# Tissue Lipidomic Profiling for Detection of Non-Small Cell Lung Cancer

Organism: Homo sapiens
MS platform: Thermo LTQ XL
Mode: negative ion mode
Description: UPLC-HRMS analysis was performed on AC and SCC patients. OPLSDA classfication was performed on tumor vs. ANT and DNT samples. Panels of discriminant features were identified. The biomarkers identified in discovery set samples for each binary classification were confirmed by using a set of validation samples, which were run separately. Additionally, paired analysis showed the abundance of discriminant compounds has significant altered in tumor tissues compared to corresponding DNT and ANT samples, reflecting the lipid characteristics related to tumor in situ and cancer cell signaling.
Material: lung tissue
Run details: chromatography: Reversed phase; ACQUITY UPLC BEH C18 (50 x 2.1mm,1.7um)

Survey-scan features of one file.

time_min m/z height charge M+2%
3.16 756.517 6.8e5 - -
3.16 433.345 6.0e5 - -
3.16 327.291 5.3e5 - -
3.16 839.489 5.2e5 1 -
3.16 539.433 4.8e5 - -
3.16 542.422 4.7e5 - -
3.16 174.828 4.2e5 - -
3.16 266.151 3.5e5 - -
3.16 810.496 3.5e5 - -
3.16 728.488 3.2e5 - -
3.16 472.347 3.1e5 - -
3.16 807.422 3.1e5 - -
3.16 115.019 3.1e5 - -
3.16 460.146 3.0e5 - -
3.16 730.503 2.9e5 - -
3.16 822.530 2.8e5 - -
3.16 174.030 2.3e5 - -
3.16 147.029 2.1e5 - -
3.16 188.046 2.1e5 - -
3.16 829.523 2.1e5 - -
3.16 194.046 1.9e5 - -
3.17 128.009 1.5e6 - -
3.17 441.338 1.4e6 1 -
3.17 589.448 1.4e6 1 -
3.17 311.169 1.2e6 - -
3.17 495.317 1.1e6 1 -
3.17 460.347 1.1e6 1 -
3.17 168.835 1.0e6 - -
3.17 463.380 9.6e5 1 -
3.17 195.050 9.5e5 - -
3.17 515.411 8.5e5 1 -
3.17 531.174 8.5e5 1 -
3.17 550.456 8.2e5 - -
3.17 132.029 8.1e5 - -
3.17 791.535 7.2e5 1 -
3.17 647.384 7.2e5 1 -
3.17 473.364 6.7e5 1 -
3.17 618.384 6.2e5 1 -
3.17 409.369 6.1e5 - -
3.17 242.176 5.9e5 - -
3.17 768.483 5.7e5 1 -
3.17 385.311 5.6e5 - -
3.17 837.529 5.2e5 1 -
3.17 437.364 4.9e5 - -
3.17 446.331 4.9e5 - -
3.17 563.432 4.9e5 - -
3.17 397.369 4.9e5 - -
3.17 491.375 4.8e5 1 -
3.17 445.333 4.8e5 - -
3.17 435.348 4.8e5 - -
3.17 765.472 4.5e5 - -
3.17 467.374 4.5e5 - -
3.17 533.387 4.5e5 - -
3.17 429.374 4.3e5 - -
3.17 439.323 4.2e5 - -
3.17 169.051 3.8e5 - -
3.17 154.061 3.8e5 - -
3.17 321.211 3.5e5 - -
3.17 353.201 3.4e5 - -
3.17 311.116 3.4e5 - -
3.17 131.035 3.2e5 - -
3.17 617.478 3.2e5 - -
3.17 281.094 3.1e5 - -
3.17 307.067 2.9e5 - -
3.17 383.353 2.9e5 - -
3.17 547.366 2.9e5 - -
3.17 129.054 2.8e5 - -
3.17 355.286 2.5e5 - -
3.17 801.493 2.5e5 - -
3.17 206.071 2.4e5 - -
3.17 187.025 2.3e5 - -
3.17 486.363 2.3e5 - -
3.17 210.848 2.2e5 - -
3.17 159.010 2.2e5 - -
3.17 397.227 2.2e5 - -
3.17 777.492 2.2e5 - -
3.17 572.441 2.1e5 - -
3.17 223.062 1.8e5 - -
3.19 124.006 1.2e6 - -
3.19 523.438 1.2e6 1 -
3.19 818.556 1.1e6 1 -
3.19 207.068 9.1e5 - -
3.19 383.317 9.0e5 - -
3.19 423.385 8.2e5 1 -
3.19 309.174 7.6e5 - -
3.19 163.060 7.6e5 - -
3.19 479.320 7.2e5 1 -
3.19 811.515 7.1e5 - -
3.19 461.145 6.3e5 - -
3.19 189.057 6.0e5 - -
3.19 122.035 4.8e5 - -
3.19 439.380 4.7e5 - -
3.19 369.121 4.6e5 - -
3.19 459.144 4.6e5 - -
3.19 324.083 4.0e5 - -
3.19 265.056 3.8e5 - -
3.19 535.401 3.8e5 - -
3.19 461.364 3.5e5 - -
3.19 159.030 3.1e5 - -
3.19 463.147 3.0e5 - -
3.19 217.016 3.0e5 - -
3.19 167.035 3.0e5 - -
3.19 297.153 2.8e5 - -
3.19 421.227 2.6e5 - -
3.19 884.568 2.4e5 - -
3.19 381.232 2.3e5 - -
3.19 171.067 2.2e5 - -
3.19 698.911 2.2e5 - -
3.19 285.046 2.1e5 - -
3.19 176.858 2.1e5 - -
3.19 171.030 2.1e5 - -
3.19 160.014 2.0e5 - -
3.19 179.859 2.0e5 - -
3.19 295.228 2.0e5 - -
3.19 187.062 1.9e5 - -
3.19 359.296 1.9e5 - -
3.19 182.861 1.9e5 - -
3.19 609.474 1.8e5 - -
3.19 199.062 1.7e5 - -
3.19 411.348 1.5e5 - -
3.21 146.045 7.8e5 - -
3.21 325.078 6.2e5 - -
3.21 325.095 6.1e5 - -
3.21 295.084 5.2e5 - -
3.21 499.380 5.1e5 - -
3.21 624.425 5.0e5 - -
3.21 458.145 4.5e5 - -
3.21 167.020 4.5e5 - -
3.21 579.500 4.2e5 - -
3.21 190.014 4.2e5 - -
3.21 355.322 4.0e5 - -
3.21 337.206 3.1e5 - -
3.21 740.459 2.4e5 - -
3.21 511.400 2.4e5 - -
3.21 299.259 2.3e5 - -
3.21 489.395 2.1e5 - -
3.21 189.041 2.0e5 - -
3.21 151.025 2.0e5 - -
3.21 145.040 1.9e5 - -
3.23 340.130 1.3e6 - -
3.23 139.006 1.2e6 - -
3.23 293.179 1.0e6 - -
3.23 111.007 1.0e6 - -
3.23 227.077 6.5e5 - -
3.23 551.469 5.6e5 1 -
3.23 571.437 5.5e5 - -
3.23 154.997 5.4e5 - -
3.23 698.478 4.7e5 - -
3.23 527.412 4.6e5 1 -
3.23 565.448 4.4e5 1 -
3.23 215.032 3.7e5 - -
3.23 827.509 3.5e5 1 -
3.23 774.530 3.5e5 - -
3.23 766.475 3.4e5 - -
3.23 650.441 3.2e5 - -
3.23 455.146 3.1e5 - -
3.23 468.303 3.0e5 - -
3.23 277.074 2.8e5 - -
3.23 281.105 2.6e5 - -
3.23 184.051 2.2e5 - -
3.23 183.030 2.1e5 - -
3.23 264.077 2.0e5 - -
3.23 297.244 2.0e5 - -
3.23 324.099 1.9e5 - -
3.23 149.035 1.9e5 - -
3.23 163.050 1.9e5 - -
3.23 439.086 1.9e5 - -
3.23 164.046 1.7e5 - -
3.23 159.019 1.7e5 - -
3.23 163.014 1.4e5 - -
3.25 115.002 1.1e6 - -
3.25 265.074 9.3e5 - -
3.25 522.323 4.1e5 - -
3.25 637.409 3.5e5 - -
3.25 301.085 3.3e5 - -
3.25 165.018 2.7e5 - -
3.25 672.344 2.5e5 - -
3.25 205.035 2.5e5 - -
3.25 209.849 2.4e5 - -
3.25 795.472 2.4e5 - -
3.25 457.144 2.4e5 - -
3.25 161.035 2.4e5 - -
3.25 466.124 2.4e5 - -
3.25 444.361 2.3e5 - -
3.25 165.040 2.3e5 - -
3.25 196.062 2.1e5 - -
3.29 816.541 9.6e5 1 -
3.29 529.426 7.8e5 1 -
3.29 115.919 5.5e5 - -
3.29 134.893 5.1e5 - -
3.29 108.019 3.3e5 - -
3.29 715.493 2.9e5 - -
3.29 724.493 2.6e5 - -
3.29 668.403 2.6e5 - -
3.29 271.228 2.5e5 - -
3.29 162.030 2.5e5 - -
3.29 176.046 2.4e5 - -
3.29 116.927 2.2e5 - -
3.29 312.172 1.7e5 - -
3.29 142.050 1.5e5 - -
